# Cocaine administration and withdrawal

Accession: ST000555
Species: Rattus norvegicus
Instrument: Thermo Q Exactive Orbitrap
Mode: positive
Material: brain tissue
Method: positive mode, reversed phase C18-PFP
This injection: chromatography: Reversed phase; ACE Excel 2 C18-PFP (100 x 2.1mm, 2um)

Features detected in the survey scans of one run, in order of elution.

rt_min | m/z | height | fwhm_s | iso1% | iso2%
4.80 | 409.1 | 7.5e4 | 4 | 32 | -
4.81 | 206.9 | 9.6e4 | 8 | - | -
4.83 | 537.8 | 3.1e4 | 7 | - | -
4.84 | 242.1 | 6.2e4 | 2 | - | -
4.85 | 204.9 | 1.2e5 | 14 | - | -
4.85 | 219.1 | 5.9e4 | 2 | - | -
4.85 | 175.0 | 5.5e4 | 25 | - | -
4.85 | 404.1 | 3.6e4 | 3 | - | -
4.85 | 284.1 | 5.9e4 | 2 | - | -
4.85 | 214.3 | 5.0e4 | 3 | - | -
4.85 | 348.2 | 4.3e4 | 4 | - | -
4.85 | 247.2 | 3.6e4 | 4 | - | -
4.85 | 449.2 | 3.6e4 | 2 | - | -
4.87 | 206.2 | 8.4e4 | 6 | - | -
4.87 | 96.0 | 1.2e5 | 6 | - | -
4.87 | 172.3 | 6.9e4 | 3 | - | -
4.88 | 288.2 | 6.7e4 | 2 | - | -
4.88 | 585.3 | 3.5e4 | 5 | - | -
4.89 | 230.1 | 5.2e4 | 3 | - | -
4.90 | 329.1 | 7.8e4 | 2 | - | -
4.90 | 327.1 | 7.3e4 | 2 | - | -
4.90 | 183.1 | 6.9e4 | 5 | - | -
4.90 | 343.9 | 5.6e4 | 2 | - | -
4.90 | 349.1 | 3.5e4 | 4 | - | -
4.91 | 263.0 | 6.4e4 | 4 | - | -
4.91 | 310.3 | 5.3e4 | 2 | - | -
4.91 | 316.2 | 3.7e4 | 12 | - | -
4.91 | 945.9 | 3.5e4 | 2 | - | -
4.91 | 377.0 | 3.5e4 | 3 | - | -
4.91 | 454.2 | 3.5e4 | 2 | - | -
4.91 | 346.1 | 3.4e4 | 5 | - | -
4.91 | 840.7 | 3.3e4 | 2 | - | -
4.92 | 253.1 | 9.3e4 | 3 | - | -
4.92 | 262.2 | 5.3e4 | 2 | - | -
4.92 | 273.0 | 5.2e4 | 4 | - | -
4.92 | 304.2 | 5.2e4 | 4 | - | -
4.92 | 374.4 | 5.0e4 | 3 | - | -
4.92 | 405.2 | 4.8e4 | 3 | - | -
4.92 | 275.1 | 4.3e4 | 5 | - | -
4.92 | 375.1 | 4.1e4 | 3 | - | -
4.92 | 292.2 | 3.2e4 | 3 | - | -
4.92 | 270.1 | 8.6e4 | 3 | - | -
4.93 | 415.3 | 3.7e4 | 3 | - | -
4.94 | 244.1 | 8.1e4 | 2 | - | -
4.95 | 268.1 | 7.9e4 | 2 | - | -
4.96 | 164.9 | 1.5e5 | 19 | - | -
4.96 | 505.3 | 4.8e4 | 5 | - | -
4.96 | 113.2 | 3.4e4 | 21 | - | -
4.96 | 500.3 | 3.3e4 | 3 | - | -
4.96 | 201.0 | 8.4e4 | 18 | - | -
4.96 | 482.0 | 3.4e4 | 2 | - | -
4.96 | 238.0 | 3.3e4 | 4 | - | -
4.97 | 467.4 | 1.1e5 | 2 | - | -
4.98 | 498.2 | 1.0e5 | 2 | 45 | -
4.98 | 473.4 | 7.2e4 | 2 | - | -
4.98 | 451.2 | 7.1e4 | 2 | 37 | -
4.98 | 231.1 | 5.6e4 | 7 | - | -
4.98 | 350.2 | 4.0e4 | 7 | - | -
4.98 | 394.2 | 3.5e4 | 3 | - | -
4.99 | 338.1 | 5.9e4 | 2 | - | -
4.99 | 343.3 | 5.0e4 | 3 | - | -
4.99 | 233.1 | 4.6e4 | 7 | - | -
4.99 | 250.1 | 5.3e4 | 3 | - | -
5.00 | 303.2 | 3.9e4 | 4 | - | -
5.01 | 232.1 | 1.2e5 | 2 | - | -
5.01 | 263.9 | 8.5e4 | 2 | - | -
5.01 | 215.2 | 8.1e4 | 2 | - | -
5.01 | 269.1 | 6.5e4 | 3 | - | -
5.01 | 282.3 | 4.3e4 | 7 | - | -
5.01 | 214.2 | 4.3e4 | 2 | - | -
5.01 | 318.2 | 3.6e4 | 27 | - | -
5.02 | 258.0 | 1.4e5 | 2 | - | -
5.02 | 326.4 | 1.3e5 | 2 | - | -
5.02 | 196.8 | 1.2e5 | 29 | - | -
5.02 | 254.1 | 8.6e4 | 2 | - | -
5.02 | 288.1 | 7.3e4 | 3 | - | -
5.02 | 221.2 | 5.8e4 | 4 | - | -
5.02 | 287.2 | 4.6e4 | 5 | - | -
5.02 | 237.2 | 4.1e4 | 7 | - | -
5.03 | 299.4 | 1.1e5 | 2 | - | -
5.03 | 332.1 | 8.6e4 | 2 | - | -
5.03 | 294.1 | 7.6e4 | 2 | - | -
5.03 | 301.2 | 5.8e4 | 3 | - | -
5.03 | 241.1 | 5.0e4 | 3 | - | -
5.03 | 286.2 | 3.9e4 | 23 | - | -
5.04 | 271.2 | 1.1e5 | 2 | - | -
5.04 | 248.1 | 8.9e4 | 2 | - | -
5.04 | 95.4 | 5.8e4 | 7 | - | -
5.04 | 469.3 | 4.5e4 | 2 | - | -
5.04 | 398.3 | 4.3e4 | 2 | - | -
5.05 | 96.0 | 1.5e5 | 2 | - | -
5.05 | 239.2 | 9.5e4 | 2 | - | -
5.05 | 216.2 | 8.6e4 | 8 | - | -
5.05 | 295.2 | 5.4e4 | 6 | - | -
5.05 | 526.1 | 4.6e4 | 2 | - | -
5.06 | 390.3 | 4.7e4 | 3 | - | -
5.06 | 391.2 | 4.1e4 | 4 | - | -
5.06 | 558.3 | 3.5e4 | 2 | - | -
5.06 | 343.4 | 3.3e4 | 3 | - | -
5.06 | 397.1 | 3.2e4 | 3 | - | -
